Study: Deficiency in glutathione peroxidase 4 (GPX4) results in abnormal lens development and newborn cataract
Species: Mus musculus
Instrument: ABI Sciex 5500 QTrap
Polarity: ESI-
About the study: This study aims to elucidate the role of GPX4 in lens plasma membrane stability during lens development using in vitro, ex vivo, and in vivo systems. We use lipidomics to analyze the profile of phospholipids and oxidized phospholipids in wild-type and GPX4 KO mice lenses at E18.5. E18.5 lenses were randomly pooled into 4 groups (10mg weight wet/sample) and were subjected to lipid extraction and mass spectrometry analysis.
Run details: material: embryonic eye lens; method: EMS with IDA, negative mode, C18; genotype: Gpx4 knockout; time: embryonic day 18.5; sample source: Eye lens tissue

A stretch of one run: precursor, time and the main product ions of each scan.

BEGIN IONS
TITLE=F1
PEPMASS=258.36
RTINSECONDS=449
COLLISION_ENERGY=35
154.43 709
155.27 544
156.42 324
168.50 131
174.43 779
196.66 158
197.44 709
211.31 503
238.56 262
258.41 999
END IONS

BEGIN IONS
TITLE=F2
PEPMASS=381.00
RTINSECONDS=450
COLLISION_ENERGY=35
171.45 269
232.52 151
256.33 271
300.38 569
312.36 245
316.48 163
320.44 525
336.67 139
340.39 999
360.42 866
END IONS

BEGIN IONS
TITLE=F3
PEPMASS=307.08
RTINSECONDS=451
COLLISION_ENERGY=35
168.25 222
182.36 285
202.59 254
214.25 341
220.50 309
238.42 317
242.17 468
246.20 262
266.47 999
286.32 563
END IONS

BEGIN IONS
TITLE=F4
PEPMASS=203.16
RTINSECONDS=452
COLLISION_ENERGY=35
116.29 122
134.11 59
154.22 180
155.07 39
156.34 93
158.32 102
174.39 102
182.36 999
184.37 88
203.42 190
END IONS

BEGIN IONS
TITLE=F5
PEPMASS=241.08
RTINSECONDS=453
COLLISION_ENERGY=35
116.45 365
130.48 254
132.35 820
136.25 238
154.47 462
156.35 164
172.34 171
196.53 589
200.36 320
220.46 999
END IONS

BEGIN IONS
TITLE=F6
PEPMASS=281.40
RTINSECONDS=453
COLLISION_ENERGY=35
280.63 999
281.78 41
END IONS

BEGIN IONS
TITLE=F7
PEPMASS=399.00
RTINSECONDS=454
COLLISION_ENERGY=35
254.43 179
298.37 298
300.65 270
310.15 179
318.42 500
330.68 211
334.43 188
338.37 600
358.43 793
378.46 999
END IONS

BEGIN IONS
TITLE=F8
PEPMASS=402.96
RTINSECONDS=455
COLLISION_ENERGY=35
258.12 393
278.45 354
298.25 983
302.48 528
312.59 477
318.52 819
322.47 668
342.37 999
362.45 954
382.44 808
END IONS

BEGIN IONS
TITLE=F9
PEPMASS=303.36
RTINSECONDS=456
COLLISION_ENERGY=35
154.24 382
155.23 137
178.30 97
196.29 999
197.05 203
218.39 123
238.46 285
256.46 258
262.44 93
303.47 85
END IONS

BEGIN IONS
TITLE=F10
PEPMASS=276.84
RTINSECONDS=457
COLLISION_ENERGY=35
172.41 102
192.35 999
204.61 71
208.38 85
212.27 54
212.93 88
216.38 125
236.41 329
256.44 324
258.08 99
END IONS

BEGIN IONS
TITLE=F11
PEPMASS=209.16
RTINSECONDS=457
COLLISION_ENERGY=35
104.16 276
120.40 546
124.32 477
144.30 999
146.36 195
148.36 371
164.60 345
168.37 326
172.55 258
188.38 911
END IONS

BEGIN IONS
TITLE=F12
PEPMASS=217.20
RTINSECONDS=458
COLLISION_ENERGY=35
128.63 847
132.30 288
148.34 457
152.28 423
156.38 847
170.47 169
176.32 677
188.36 542
196.27 999
201.46 457
END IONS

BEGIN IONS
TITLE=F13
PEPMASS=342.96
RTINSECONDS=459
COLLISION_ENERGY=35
178.34 448
214.45 234
240.40 240
242.31 175
258.23 169
282.58 318
296.70 201
298.20 175
302.52 974
322.31 999
END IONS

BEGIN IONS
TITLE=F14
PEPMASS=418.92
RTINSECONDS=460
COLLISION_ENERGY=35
254.32 309
266.32 317
280.80 424
314.43 500
318.54 357
338.42 686
354.42 432
358.52 999
378.40 899
398.39 844
END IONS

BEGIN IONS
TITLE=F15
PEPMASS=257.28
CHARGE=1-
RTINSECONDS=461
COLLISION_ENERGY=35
104.19 30
108.24 37
136.25 171
152.45 51
154.32 999
172.55 40
192.60 43
196.41 205
216.57 125
228.40 43
END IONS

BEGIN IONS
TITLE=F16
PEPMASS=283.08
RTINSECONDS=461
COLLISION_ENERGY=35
178.34 273
194.38 356
198.12 260
216.24 410
218.46 575
222.33 999
238.51 410
242.49 698
262.43 602
264.37 561
END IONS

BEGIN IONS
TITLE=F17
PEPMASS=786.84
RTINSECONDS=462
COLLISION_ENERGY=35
320.27 333
437.64 300
476.64 333
482.53 341
494.40 441
538.64 383
562.51 341
602.70 341
606.62 350
786.73 999
END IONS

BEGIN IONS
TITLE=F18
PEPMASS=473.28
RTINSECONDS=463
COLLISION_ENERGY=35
298.35 250
304.34 276
328.42 999
348.59 263
364.28 243
392.49 289
406.42 217
412.29 289
426.71 204
432.35 250
END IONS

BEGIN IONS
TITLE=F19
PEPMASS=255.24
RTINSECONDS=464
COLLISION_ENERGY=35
132.18 464
142.04 250
170.25 999
214.20 375
214.78 428
END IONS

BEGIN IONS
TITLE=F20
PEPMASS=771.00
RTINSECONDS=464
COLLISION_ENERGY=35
478.43 726
522.37 581
546.52 999
566.63 545
586.51 636
610.65 763
626.48 636
670.54 654
710.60 690
770.82 944
END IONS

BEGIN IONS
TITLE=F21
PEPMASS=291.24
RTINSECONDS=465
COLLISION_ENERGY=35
166.38 401
167.32 211
180.46 181
186.35 999
204.27 211
206.63 308
222.38 190
226.40 198
230.46 342
270.42 338
END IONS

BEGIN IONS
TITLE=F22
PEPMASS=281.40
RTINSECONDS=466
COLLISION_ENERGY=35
132.15 21
176.07 64
234.24 71
281.61 999
END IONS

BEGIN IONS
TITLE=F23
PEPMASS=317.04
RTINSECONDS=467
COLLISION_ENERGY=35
164.43 306
192.35 658
212.27 728
232.32 999
236.41 321
252.44 306
256.39 929
274.42 663
276.39 703
296.42 533
END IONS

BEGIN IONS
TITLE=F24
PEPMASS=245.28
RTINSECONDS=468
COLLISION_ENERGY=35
154.50 214
176.29 205
178.24 196
180.34 562
184.38 285
200.40 214
202.35 134
204.47 999
216.09 187
224.34 999
END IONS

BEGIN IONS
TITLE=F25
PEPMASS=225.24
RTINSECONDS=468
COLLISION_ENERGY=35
120.45 235
136.32 127
152.28 145
156.17 87
160.23 148
164.41 119
176.17 101
180.47 141
196.38 152
204.35 999
END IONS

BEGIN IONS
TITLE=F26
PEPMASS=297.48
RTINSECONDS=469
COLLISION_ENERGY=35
153.43 51
164.72 31
182.24 57
209.46 55
237.38 53
253.24 33
257.91 37
277.42 61
278.61 73
297.38 999
END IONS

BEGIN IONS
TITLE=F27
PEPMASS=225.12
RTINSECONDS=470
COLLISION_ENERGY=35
110.14 210
118.32 134
140.26 165
152.35 121
156.24 115
164.62 108
176.27 108
180.23 134
196.44 165
204.32 999
END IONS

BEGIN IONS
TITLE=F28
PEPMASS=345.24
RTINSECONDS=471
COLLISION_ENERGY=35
154.55 74
196.36 491
200.36 39
220.35 35
238.36 999
239.26 31
284.33 27
298.40 270
304.36 113
324.53 50
END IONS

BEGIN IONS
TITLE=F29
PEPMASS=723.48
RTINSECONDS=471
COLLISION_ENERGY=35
282.61 999
283.54 55
456.73 96
723.26 606
END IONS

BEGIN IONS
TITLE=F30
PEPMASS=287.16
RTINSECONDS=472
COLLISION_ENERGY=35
112.29 86
116.28 283
132.37 999
178.54 71
182.18 86
202.26 160
240.61 175
246.23 123
266.34 309
268.57 75
END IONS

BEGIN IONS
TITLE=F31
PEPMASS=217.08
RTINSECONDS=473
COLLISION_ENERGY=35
112.09 135
132.31 264
132.93 147
152.22 488
154.21 153
156.21 999
176.41 464
188.87 176
196.32 511
217.17 670
END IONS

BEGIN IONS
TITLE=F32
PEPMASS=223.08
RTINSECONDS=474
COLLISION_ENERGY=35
154.25 333
156.30 272
158.29 674
162.29 368
178.45 622
182.40 999
194.49 245
202.29 736
202.79 333
223.35 307
END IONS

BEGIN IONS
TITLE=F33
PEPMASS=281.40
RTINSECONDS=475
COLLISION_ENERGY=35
235.05 48
281.76 999
END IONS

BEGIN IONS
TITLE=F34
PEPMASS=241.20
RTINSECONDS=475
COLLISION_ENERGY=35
116.40 589
132.31 999
154.30 403
156.63 384
178.37 371
192.50 333
196.38 781
200.42 384
220.18 576
222.30 288
END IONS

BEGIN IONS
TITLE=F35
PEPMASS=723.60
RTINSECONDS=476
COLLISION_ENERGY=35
282.70 999
283.64 86
385.36 19
723.20 205
END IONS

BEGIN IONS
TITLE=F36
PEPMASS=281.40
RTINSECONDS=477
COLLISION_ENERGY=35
260.22 999
262.74 999
END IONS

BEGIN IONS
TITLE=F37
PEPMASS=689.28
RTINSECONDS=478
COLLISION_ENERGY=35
390.48 222
394.32 416
418.50 333
472.66 944
473.59 583
484.62 999
498.67 278
504.44 361
524.57 278
542.64 389
END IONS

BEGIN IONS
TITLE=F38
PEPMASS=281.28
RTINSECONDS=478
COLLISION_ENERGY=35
154.14 16
210.06 16
220.53 188
240.24 131
260.28 287
261.09 123
281.63 999
END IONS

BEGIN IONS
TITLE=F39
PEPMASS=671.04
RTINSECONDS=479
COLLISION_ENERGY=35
378.44 274
418.37 320
438.37 238
466.50 411
468.45 259
484.40 497
506.53 542
550.53 350
650.58 781
670.73 999
END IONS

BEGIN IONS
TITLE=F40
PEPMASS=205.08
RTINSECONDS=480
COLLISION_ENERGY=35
120.32 799
134.19 133
140.35 773
144.24 191
156.34 83
160.58 83
164.27 999
165.08 83
176.40 183
184.34 757
END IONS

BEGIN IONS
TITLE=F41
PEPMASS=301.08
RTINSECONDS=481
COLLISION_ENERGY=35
176.41 309
196.44 313
198.54 423
216.31 235
232.44 466
240.47 718
254.58 999
260.46 402
280.38 491
301.35 224
END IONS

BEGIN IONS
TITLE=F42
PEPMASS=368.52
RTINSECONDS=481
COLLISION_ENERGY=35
204.52 124
224.39 173
264.29 178
300.33 173
304.51 184
308.40 394
324.49 248
328.37 497
348.43 648
368.38 999
END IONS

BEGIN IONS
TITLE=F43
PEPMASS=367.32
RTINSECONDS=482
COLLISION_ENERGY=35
198.36 233
222.35 402
242.39 367
262.42 370
282.35 300
286.42 217
306.37 999
326.36 814
346.45 868
348.40 338
END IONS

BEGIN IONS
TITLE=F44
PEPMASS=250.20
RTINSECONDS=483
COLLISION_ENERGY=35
155.95 83
161.28 125
181.16 86
186.57 125
204.22 83
205.68 194
209.34 104
213.65 999
229.44 342
250.33 173
END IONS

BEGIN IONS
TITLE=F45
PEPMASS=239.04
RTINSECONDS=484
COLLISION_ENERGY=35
150.49 204
154.23 999
170.18 164
174.54 269
178.33 308
190.32 154
194.49 795
196.36 234
198.30 487
218.31 373
END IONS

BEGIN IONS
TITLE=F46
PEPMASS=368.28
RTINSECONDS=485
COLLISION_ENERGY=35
130.26 999
171.30 190
281.47 182
307.23 124
307.86 175
323.80 226
324.84 109
347.45 328
349.69 139
352.51 204
END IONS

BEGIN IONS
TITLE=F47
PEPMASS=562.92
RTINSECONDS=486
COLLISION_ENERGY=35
330.59 403
334.45 468
378.53 403
398.41 653
418.37 544
462.46 320
502.53 403
522.54 410
542.55 416
562.55 999
END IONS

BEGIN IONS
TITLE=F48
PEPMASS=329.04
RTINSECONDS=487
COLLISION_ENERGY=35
160.80 172
204.33 150
224.33 238
240.42 115
244.42 150
268.40 140
282.70 175
284.30 137
288.41 394
308.42 999
END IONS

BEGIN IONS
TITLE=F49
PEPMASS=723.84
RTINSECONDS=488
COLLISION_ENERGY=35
282.61 999
283.42 48
456.78 54
END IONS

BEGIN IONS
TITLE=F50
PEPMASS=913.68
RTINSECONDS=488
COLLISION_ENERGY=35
256.68 14
326.64 14
386.62 28
436.64 47
448.54 46
604.98 523
635.06 80
654.06 84
655.03 85
913.34 999
END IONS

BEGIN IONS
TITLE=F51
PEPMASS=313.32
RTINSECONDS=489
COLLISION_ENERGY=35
140.38 133
154.45 249
252.43 104
260.70 208
268.62 109
272.47 118
278.64 999
279.60 90
284.20 90
292.28 114
END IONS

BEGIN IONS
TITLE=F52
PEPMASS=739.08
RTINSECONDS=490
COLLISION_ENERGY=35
332.72 749
352.53 660
388.32 945
402.49 660
426.41 803
428.52 999
478.47 660
534.51 767
574.56 803
678.78 856
END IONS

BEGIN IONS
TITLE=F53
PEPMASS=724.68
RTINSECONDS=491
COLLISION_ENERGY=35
282.60 999
283.56 464
372.39 28
374.48 20
376.20 48
416.34 95
417.39 12
424.63 44
456.43 155
457.87 190
END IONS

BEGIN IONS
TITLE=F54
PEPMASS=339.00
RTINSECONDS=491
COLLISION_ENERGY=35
162.34 101
183.78 22
248.19 29
252.70 18
258.45 58
274.12 36
292.61 22
298.35 198
318.42 155
338.64 999
END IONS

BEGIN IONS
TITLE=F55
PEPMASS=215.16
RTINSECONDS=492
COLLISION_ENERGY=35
126.17 14
128.15 82
136.14 38
154.27 75
155.39 400
156.40 999
157.22 223
166.43 75
186.20 12
194.77 115
END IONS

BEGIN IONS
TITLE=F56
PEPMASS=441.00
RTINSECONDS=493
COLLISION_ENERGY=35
213.56 297
316.39 999
320.31 271
336.39 819
340.51 413
358.46 471
360.37 728
380.42 632
400.40 877
420.42 619
END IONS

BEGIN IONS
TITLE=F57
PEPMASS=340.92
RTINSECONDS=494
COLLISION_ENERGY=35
196.43 407
216.34 361
236.33 320
238.45 999
254.42 125
256.34 128
260.40 146
280.40 630
300.41 371
320.47 535
END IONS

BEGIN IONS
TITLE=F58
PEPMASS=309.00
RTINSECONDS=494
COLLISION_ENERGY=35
192.75 208
196.24 76
200.18 69
204.35 999
220.44 90
224.32 659
240.28 215
244.33 104
268.35 326
288.29 395
END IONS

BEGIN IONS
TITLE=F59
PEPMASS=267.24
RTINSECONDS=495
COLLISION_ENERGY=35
136.57 337
162.39 585
178.35 475
182.36 674
198.27 421
206.38 635
216.30 635
222.66 387
226.50 999
246.46 899
END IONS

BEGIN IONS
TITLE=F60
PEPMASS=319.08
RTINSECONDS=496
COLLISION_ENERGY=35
144.15 130
166.23 117
194.34 247
214.43 395
232.33 185
234.45 219
258.37 139
278.20 389
298.36 999
300.48 176
END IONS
